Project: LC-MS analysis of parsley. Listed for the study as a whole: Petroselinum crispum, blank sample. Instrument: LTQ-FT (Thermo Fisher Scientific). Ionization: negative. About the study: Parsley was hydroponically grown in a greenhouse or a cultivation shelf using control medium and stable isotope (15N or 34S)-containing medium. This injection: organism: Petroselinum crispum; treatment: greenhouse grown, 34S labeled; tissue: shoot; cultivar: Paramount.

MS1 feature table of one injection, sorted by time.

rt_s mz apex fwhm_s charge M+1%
2649 551.2356 2.0e4 38 1 30
2651 917.4038 5.6e4 11 1 52
2651 619.1884 5.6e4 16 1 28
2651 311.0988 5.3e4 14 1 10
2651 415.1615 3.0e4 22 1 20
2651 564.2305 2.1e4 14 - -
2653 999.4090 5.2e4 11 1 45
2653 371.1716 4.0e4 22 1 18
2653 681.2255 1.6e4 16 - -
2655 535.1828 4.5e4 16 1 31
2655 647.2924 2.4e4 14 1 26
2655 913.3361 1.8e4 14 1 59
2658 771.2720 5.9e4 13 1 32
2658 853.2781 3.4e4 13 1 34
2658 597.1467 1.7e4 16 1 29
2660 711.2146 8.4e4 13 1 35
2660 591.1725 4.3e4 34 - -
2660 875.2988 3.3e4 15 1 44
2660 355.1039 2.4e4 20 - -
2660 269.1035 2.4e4 17 - -
2660 717.2617 2.0e4 15 1 38
2660 533.1883 1.7e4 20 - -
2660 819.3298 1.6e4 20 1 48
2662 349.1131 8.1e4 9 - -
2662 715.3761 4.9e4 13 1 29
2662 821.3816 4.7e4 11 1 46
2662 361.1509 2.1e4 24 - -
2662 729.3917 1.9e4 24 1 41
2664 433.1145 5.0e4 17 1 18
2664 699.1795 4.8e4 13 1 29
2664 809.3467 2.5e4 13 1 39
2664 631.1887 2.4e4 15 1 29
2664 705.2239 2.1e4 15 1 41
2666 343.0688 4.8e4 20 1 20
2666 935.2468 2.8e4 13 1 50
2666 858.4067 2.4e4 32 - -
2666 815.3922 2.2e4 17 1 42
2666 373.1508 1.9e4 15 - -
2666 687.1444 1.8e4 15 1 31
2668 545.2644 9.0e4 15 1 17
2668 625.1415 5.1e4 17 1 32
2668 583.3343 3.2e4 83 1 35
2668 633.2406 3.0e4 17 1 29
2668 417.2136 2.8e4 15 1 22
2670 923.2120 6.9e4 13 1 40
2670 299.0790 5.4e4 17 1 15
2670 741.2613 4.4e4 15 1 33
2670 485.1670 2.2e4 15 1 20
2670 413.1458 1.7e4 20 - -
2670 650.0166 1.6e4 11 - -
2670 526.2118 1.6e4 42 - -
2673 347.1174 8.3e4 20 1 14
2673 729.2263 7.8e4 13 1 33
2673 609.1468 7.7e4 15 1 31
2673 735.2706 4.6e4 16 1 33
2673 467.1201 3.2e4 16 1 20
2673 635.1262 2.7e4 18 1 32
2673 673.2360 2.7e4 13 1 28
2673 537.1256 2.5e4 18 1 30
2673 801.3194 1.9e4 13 1 46
2673 537.3287 1.8e4 27 1 25
2673 421.1146 1.8e4 13 - -
2673 713.3606 1.7e4 15 1 38
2675 755.1832 7.7e4 14 1 35
2675 375.1665 6.1e4 16 1 17
2675 665.1365 4.2e4 21 1 34
2675 857.2002 3.1e4 20 1 40
2675 621.1466 2.1e4 18 1 30
2675 1069.3057 2.0e4 27 1 59
2675 619.2245 1.8e4 16 1 38
2675 709.3293 1.7e4 21 1 45
2675 733.2746 1.6e4 14 1 40
2677 1017.4403 4.4e4 21 1 48
2677 817.3138 3.9e4 14 1 33
2677 781.2199 2.7e4 19 1 44
2677 548.2437 2.7e4 16 - -
2677 777.3190 2.0e4 14 1 33
2680 761.2666 5.2e4 31 1 46
2680 511.2402 3.0e4 17 1 19
2680 725.2681 2.9e4 14 1 39
2680 619.2613 1.8e4 19 1 37
2680 395.1927 1.7e4 16 - -
2680 577.2874 1.6e4 16 1 43
2680 501.1618 1.6e4 17 - -
2682 709.2730 5.5e4 23 1 43
2682 945.4190 5.3e4 52 1 44
2682 803.3348 3.5e4 14 1 39
2682 547.1677 3.1e4 17 1 23
2682 1063.2583 2.9e4 19 1 48
2682 572.2358 2.0e4 14 1 26
2682 839.2985 1.9e4 17 1 40
2682 787.3607 1.8e4 21 1 53
2682 617.2094 1.7e4 17 1 30
2682 473.1671 1.6e4 17 - -
2684 771.1991 8.0e4 14 1 33
2684 725.1939 5.0e4 14 1 34
2684 547.2041 3.7e4 19 1 25
2684 471.1514 2.6e4 17 1 20
2687 1019.4560 8.1e4 21 1 44
2687 651.2674 4.3e4 19 1 32
